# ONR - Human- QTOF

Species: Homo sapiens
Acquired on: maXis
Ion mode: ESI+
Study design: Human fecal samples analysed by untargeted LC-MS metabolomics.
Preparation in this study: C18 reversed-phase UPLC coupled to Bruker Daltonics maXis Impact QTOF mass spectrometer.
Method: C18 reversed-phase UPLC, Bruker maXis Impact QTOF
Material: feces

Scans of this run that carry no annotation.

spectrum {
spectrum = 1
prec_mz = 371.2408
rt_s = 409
160.122 0.05
255.234 0.03
371.240 1.00
}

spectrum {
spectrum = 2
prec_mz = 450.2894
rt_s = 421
85.101 0.04
88.040 0.19
95.085 0.10
96.088 0.04
98.985 0.08
109.102 0.05
155.011 0.08
212.059 0.05
239.237 0.16
252.266 0.04
280.262 0.13
281.268 0.04
282.279 0.16
313.273 1.00
314.273 0.05
326.268 0.64
327.273 0.12
450.293 0.05
}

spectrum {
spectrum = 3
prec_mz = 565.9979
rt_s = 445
133.090 0.03
161.135 0.04
177.115 0.04
226.947 0.03
247.203 0.04
263.127 0.03
287.146 0.03
345.198 0.03
495.250 0.02
563.356 0.15
563.994 0.07
564.320 0.06
565.997 1.00
}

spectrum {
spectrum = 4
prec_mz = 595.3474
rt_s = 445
107.089 0.03
113.058 0.02
133.087 0.04
180.105 0.05
262.927 0.03
287.151 0.02
301.157 0.11
302.156 0.05
303.163 0.05
321.234 0.02
344.170 0.03
451.230 0.03
507.280 0.03
551.665 0.04
581.338 0.03
593.343 0.09
593.389 0.07
595.349 1.00
}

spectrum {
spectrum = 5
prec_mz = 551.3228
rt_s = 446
121.062 0.03
133.086 0.03
188.102 0.04
191.105 0.05
211.091 0.05
239.110 0.03
247.203 0.04
389.266 0.03
433.270 0.03
434.229 0.06
493.265 0.03
531.360 0.04
548.355 0.07
549.270 0.04
549.312 0.10
549.338 0.10
549.650 0.06
551.321 1.00
}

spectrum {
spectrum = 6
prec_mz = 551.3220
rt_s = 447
123.037 0.04
191.103 0.04
199.109 0.05
335.178 0.04
428.211 0.04
434.235 0.04
451.228 0.04
548.369 0.08
549.321 0.12
549.639 0.04
551.320 1.00
}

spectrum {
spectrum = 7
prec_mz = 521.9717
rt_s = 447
149.093 0.10
191.110 0.08
405.217 0.07
419.220 0.07
519.324 0.24
519.370 0.09
519.964 0.09
520.302 0.13
520.343 0.14
520.417 0.09
521.970 1.00
}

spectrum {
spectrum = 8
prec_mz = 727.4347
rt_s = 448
109.064 0.01
121.062 0.01
133.085 0.02
144.075 0.01
186.113 0.02
193.078 0.02
227.133 0.02
245.141 0.02
369.196 0.02
428.211 0.03
434.228 0.03
446.229 0.02
495.255 0.02
661.396 0.02
724.483 0.02
725.417 0.02
725.458 0.02
727.437 1.00
}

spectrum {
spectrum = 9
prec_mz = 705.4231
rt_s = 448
121.064 0.02
125.095 0.02
146.095 0.02
147.118 0.02
149.091 0.02
177.111 0.02
434.234 0.03
644.005 0.02
703.433 0.03
705.422 1.00
}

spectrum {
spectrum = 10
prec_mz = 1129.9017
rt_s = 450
149.132 0.03
163.148 0.02
169.122 0.03
177.164 0.02
195.138 0.03
209.154 0.02
223.169 0.02
245.227 0.02
249.185 0.03
263.201 0.03
323.274 0.04
341.284 0.14
342.287 0.04
359.295 1.00
360.298 0.26
361.301 0.03
}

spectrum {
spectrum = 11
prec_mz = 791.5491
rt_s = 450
148.004 0.06
359.292 0.06
397.240 0.08
412.247 0.12
413.255 0.04
415.254 0.46
416.256 0.14
417.256 0.03
433.263 0.58
434.266 0.15
435.266 0.03
451.274 1.00
452.276 0.28
453.276 0.03
469.284 0.02
755.528 0.03
789.506 0.02
791.551 0.59
}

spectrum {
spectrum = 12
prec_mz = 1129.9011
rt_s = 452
149.132 0.04
163.149 0.03
169.122 0.02
177.164 0.02
195.138 0.03
209.154 0.03
223.170 0.02
249.186 0.03
263.200 0.03
323.274 0.05
341.285 0.13
342.288 0.03
359.295 1.00
360.298 0.29
361.302 0.04
}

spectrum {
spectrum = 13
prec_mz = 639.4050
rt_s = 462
321.210 0.16
322.213 0.02
336.190 0.03
339.220 0.75
340.224 0.13
341.209 0.16
345.237 0.05
353.206 0.03
357.232 1.00
358.235 0.18
359.227 0.03
375.242 0.49
376.245 0.06
636.383 0.02
637.363 0.03
637.413 0.03
639.405 0.30
}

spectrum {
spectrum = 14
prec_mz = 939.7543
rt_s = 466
339.221 0.13
340.225 0.02
345.238 0.26
357.232 0.29
358.234 0.05
375.242 0.15
376.246 0.03
639.487 1.00
640.490 0.41
641.494 0.09
}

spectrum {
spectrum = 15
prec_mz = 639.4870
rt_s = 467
321.210 0.16
322.214 0.04
339.221 0.80
340.223 0.20
341.215 0.03
345.238 0.03
357.231 1.00
358.235 0.20
359.236 0.03
375.242 0.37
376.246 0.07
639.487 0.30
}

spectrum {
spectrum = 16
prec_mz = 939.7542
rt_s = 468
323.257 0.05
339.223 0.16
340.223 0.03
341.213 0.02
343.221 0.04
345.238 0.22
355.215 0.04
357.232 0.35
358.234 0.07
373.225 0.02
375.242 0.19
376.247 0.02
637.470 0.08
638.476 0.03
639.487 1.00
640.492 0.38
641.493 0.09
}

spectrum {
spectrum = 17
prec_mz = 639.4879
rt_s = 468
283.264 0.05
311.310 0.04
321.209 0.22
337.201 0.04
338.208 0.05
339.221 0.84
340.227 0.16
343.225 0.15
355.218 0.13
356.218 0.05
357.231 1.00
358.233 0.20
373.231 0.15
375.242 0.32
376.244 0.09
636.417 0.04
637.464 0.06
639.486 0.25
}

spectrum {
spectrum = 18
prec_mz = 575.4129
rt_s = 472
84.081 0.01
163.073 0.01
203.066 0.01
317.214 0.01
319.230 0.01
517.372 0.01
573.371 0.01
575.413 1.00
}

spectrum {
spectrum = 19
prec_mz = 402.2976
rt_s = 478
100.074 0.05
283.263 0.05
311.297 0.17
312.299 0.05
343.222 0.46
344.229 0.13
373.220 0.05
399.307 0.59
400.313 0.46
402.299 1.00
}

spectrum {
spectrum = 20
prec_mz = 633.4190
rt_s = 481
337.232 0.04
575.409 0.06
631.420 0.12
633.419 1.00
}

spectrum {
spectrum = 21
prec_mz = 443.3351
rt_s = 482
95.085 0.05
140.071 0.04
165.091 0.17
259.033 0.10
315.102 0.10
333.105 0.09
443.335 1.00
}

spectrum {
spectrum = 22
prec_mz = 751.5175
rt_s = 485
358.238 0.05
749.417 0.06
749.492 0.08
751.517 1.00
}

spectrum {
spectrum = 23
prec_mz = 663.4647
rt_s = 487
311.284 0.03
661.428 0.06
663.466 1.00
}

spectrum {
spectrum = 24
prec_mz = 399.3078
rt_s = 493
135.080 0.01
135.119 0.01
217.104 0.01
283.261 0.01
311.288 0.01
399.309 1.00
}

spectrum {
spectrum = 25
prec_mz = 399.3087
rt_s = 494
283.259 0.01
311.294 0.04
399.308 1.00
}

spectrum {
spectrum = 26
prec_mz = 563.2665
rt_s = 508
123.040 0.04
165.054 0.05
310.310 0.04
426.304 0.06
505.277 0.04
560.402 0.06
561.409 0.18
563.265 1.00
}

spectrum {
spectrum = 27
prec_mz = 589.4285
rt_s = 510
293.172 0.02
317.170 0.03
411.363 0.12
412.371 0.02
414.286 0.02
501.321 0.02
519.258 0.03
558.016 0.03
586.044 0.02
587.391 0.03
587.549 0.05
589.429 1.00
}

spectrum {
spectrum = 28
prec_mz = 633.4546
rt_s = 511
135.116 0.03
426.294 0.03
631.284 0.03
631.430 0.14
633.455 1.00
}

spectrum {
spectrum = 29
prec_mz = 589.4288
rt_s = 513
181.123 0.03
237.109 0.03
287.199 0.07
317.174 0.05
321.140 0.03
337.203 0.03
343.217 0.03
411.361 0.16
419.853 0.04
558.016 0.09
559.017 0.04
586.422 0.03
587.388 0.08
587.543 0.11
589.427 1.00
}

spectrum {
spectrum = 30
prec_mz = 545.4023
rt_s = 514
135.117 0.02
171.105 0.02
327.142 0.02
343.203 0.02
483.346 0.02
543.381 0.02
545.402 1.00
}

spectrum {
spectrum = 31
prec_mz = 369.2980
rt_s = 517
95.084 0.03
100.076 0.05
299.185 0.05
317.200 0.12
367.206 0.03
369.297 1.00
}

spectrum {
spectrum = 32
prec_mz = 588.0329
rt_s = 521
89.059 0.05
133.085 0.02
137.058 0.03
144.076 0.04
181.084 0.03
287.194 0.03
311.147 0.02
317.165 0.03
325.216 0.02
333.190 0.02
463.237 0.02
558.016 0.06
585.302 0.02
585.374 0.03
585.418 0.03
586.026 0.02
586.364 0.02
588.033 1.00
}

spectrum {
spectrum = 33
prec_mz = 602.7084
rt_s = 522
123.047 0.03
133.087 0.03
177.112 0.05
279.234 0.05
319.193 0.26
320.200 0.07
321.198 0.03
323.141 0.03
325.213 0.73
326.217 0.05
337.207 0.39
338.207 0.14
341.197 0.04
355.218 0.04
400.278 0.03
600.419 0.04
600.698 0.04
602.707 1.00
}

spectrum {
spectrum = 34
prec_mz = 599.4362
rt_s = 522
219.140 0.12
319.195 0.57
325.214 0.20
337.204 0.71
338.205 0.23
355.214 0.11
573.355 0.76
573.455 0.11
573.688 1.00
574.028 0.77
596.360 0.11
597.402 0.12
}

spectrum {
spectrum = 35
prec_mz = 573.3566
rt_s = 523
89.059 0.03
133.087 0.04
166.090 0.02
215.127 0.05
311.294 0.08
312.299 0.03
325.212 0.02
333.188 0.02
377.200 0.02
569.306 0.02
570.469 0.04
571.314 0.02
571.356 0.04
573.356 1.00
}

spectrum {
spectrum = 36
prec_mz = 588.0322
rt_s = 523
123.079 0.02
181.082 0.04
558.010 0.08
559.017 0.03
586.055 0.05
586.347 0.03
588.030 1.00
}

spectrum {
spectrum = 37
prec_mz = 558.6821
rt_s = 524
89.058 0.02
133.084 0.02
144.078 0.02
146.095 0.02
177.112 0.04
261.148 0.01
333.202 0.02
334.206 0.02
421.239 0.01
557.006 0.02
558.678 1.00
}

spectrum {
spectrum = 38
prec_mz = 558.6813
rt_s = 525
85.100 0.02
89.060 0.02
144.075 0.02
163.106 0.02
177.113 0.03
188.105 0.02
261.150 0.02
333.196 0.02
377.211 0.02
424.275 0.02
544.009 0.02
555.252 0.02
556.360 0.02
556.670 0.03
558.681 1.00
}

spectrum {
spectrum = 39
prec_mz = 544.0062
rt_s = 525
89.061 0.04
137.056 0.01
144.077 0.03
177.115 0.01
200.950 0.01
333.186 0.02
424.285 0.04
485.357 0.01
528.488 0.02
541.387 0.01
542.000 0.05
542.333 0.02
544.005 1.00
}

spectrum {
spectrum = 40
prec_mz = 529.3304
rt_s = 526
89.060 0.04
119.085 0.04
133.084 0.03
142.027 0.02
144.076 0.02
195.097 0.02
197.077 0.02
233.111 0.02
289.166 0.02
377.212 0.02
527.327 0.05
529.328 1.00
}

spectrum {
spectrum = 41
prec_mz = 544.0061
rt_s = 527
89.059 0.04
133.084 0.02
200.951 0.03
377.219 0.03
424.281 0.04
541.392 0.03
544.006 1.00
}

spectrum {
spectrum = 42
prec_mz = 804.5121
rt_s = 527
184.072 0.04
738.475 0.06
738.976 0.03
739.471 0.02
760.993 0.03
804.513 1.00
}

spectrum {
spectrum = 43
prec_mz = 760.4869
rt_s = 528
89.061 0.01
133.086 0.01
166.090 0.01
333.187 0.01
757.451 0.01
758.502 0.01
760.487 1.00
}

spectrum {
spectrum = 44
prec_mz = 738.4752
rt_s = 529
89.060 0.01
133.086 0.01
166.088 0.01
177.110 0.01
333.197 0.01
738.473 1.00
}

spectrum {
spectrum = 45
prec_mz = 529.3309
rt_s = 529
144.076 0.04
321.240 0.04
527.333 0.04
529.331 1.00
}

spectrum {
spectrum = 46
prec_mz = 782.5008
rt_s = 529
133.085 0.01
144.075 0.01
166.087 0.01
355.263 0.04
356.266 0.02
357.278 0.03
358.284 0.02
716.461 0.08
716.959 0.03
717.476 0.03
729.545 0.01
738.488 0.02
779.483 0.03
779.547 0.04
780.567 0.02
782.498 1.00
}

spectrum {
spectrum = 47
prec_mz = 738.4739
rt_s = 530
89.060 0.02
133.086 0.01
155.099 0.01
166.090 0.01
735.505 0.01
736.516 0.01
738.472 1.00
}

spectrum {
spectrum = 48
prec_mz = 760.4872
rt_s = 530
133.084 0.02
144.080 0.01
177.112 0.02
184.072 0.01
289.158 0.01
428.311 0.01
694.448 0.02
694.949 0.03
695.442 0.01
716.462 0.02
716.965 0.01
724.459 0.01
757.469 0.02
758.491 0.01
760.487 1.00
}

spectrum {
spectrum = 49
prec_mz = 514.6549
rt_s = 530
109.102 0.11
514.654 1.00
}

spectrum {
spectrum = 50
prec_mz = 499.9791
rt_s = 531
90.976 0.20
137.056 0.16
158.965 0.14
159.116 0.18
429.322 0.25
497.974 0.26
499.981 1.00
}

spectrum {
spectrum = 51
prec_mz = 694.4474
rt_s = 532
89.060 0.01
133.087 0.01
177.111 0.01
691.494 0.01
694.447 1.00
}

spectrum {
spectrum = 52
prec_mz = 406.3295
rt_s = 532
103.054 0.03
120.080 0.55
121.082 0.03
149.059 0.02
166.086 0.11
406.329 1.00
}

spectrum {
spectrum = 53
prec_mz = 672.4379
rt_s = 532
89.060 0.01
133.085 0.01
668.906 0.01
669.424 0.01
672.433 1.00
}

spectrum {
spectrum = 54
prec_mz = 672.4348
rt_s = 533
133.086 0.02
672.434 1.00
}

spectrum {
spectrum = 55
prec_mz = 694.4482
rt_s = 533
89.059 0.01
133.084 0.01
493.325 0.01
628.909 0.01
691.352 0.01
691.420 0.01
691.491 0.02
692.453 0.01
692.494 0.01
694.448 1.00
}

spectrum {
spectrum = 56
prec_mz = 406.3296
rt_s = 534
120.080 0.76
121.083 0.06
131.047 0.04
145.131 0.03
149.058 0.05
166.085 0.23
221.113 0.04
406.330 1.00
}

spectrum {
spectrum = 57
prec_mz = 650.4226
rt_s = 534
89.059 0.01
133.086 0.01
177.115 0.01
647.469 0.01
648.474 0.01
650.421 1.00
}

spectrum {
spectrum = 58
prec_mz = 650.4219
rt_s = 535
89.060 0.01
133.085 0.01
177.111 0.01
646.890 0.01
647.471 0.03
648.480 0.01
650.421 1.00
}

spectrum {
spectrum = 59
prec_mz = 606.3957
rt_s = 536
133.085 0.01
140.069 0.01
177.113 0.01
603.436 0.03
604.376 0.01
604.448 0.02
606.394 1.00
}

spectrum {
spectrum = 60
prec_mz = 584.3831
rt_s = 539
89.060 0.01
133.086 0.01
140.066 0.02
144.077 0.01
301.209 0.01
302.214 0.02
311.295 0.01
325.208 0.01
333.201 0.01
359.210 0.01
455.990 0.01
465.338 0.01
535.328 0.01
558.025 0.01
565.381 0.02
581.371 0.02
582.381 0.01
584.381 1.00
}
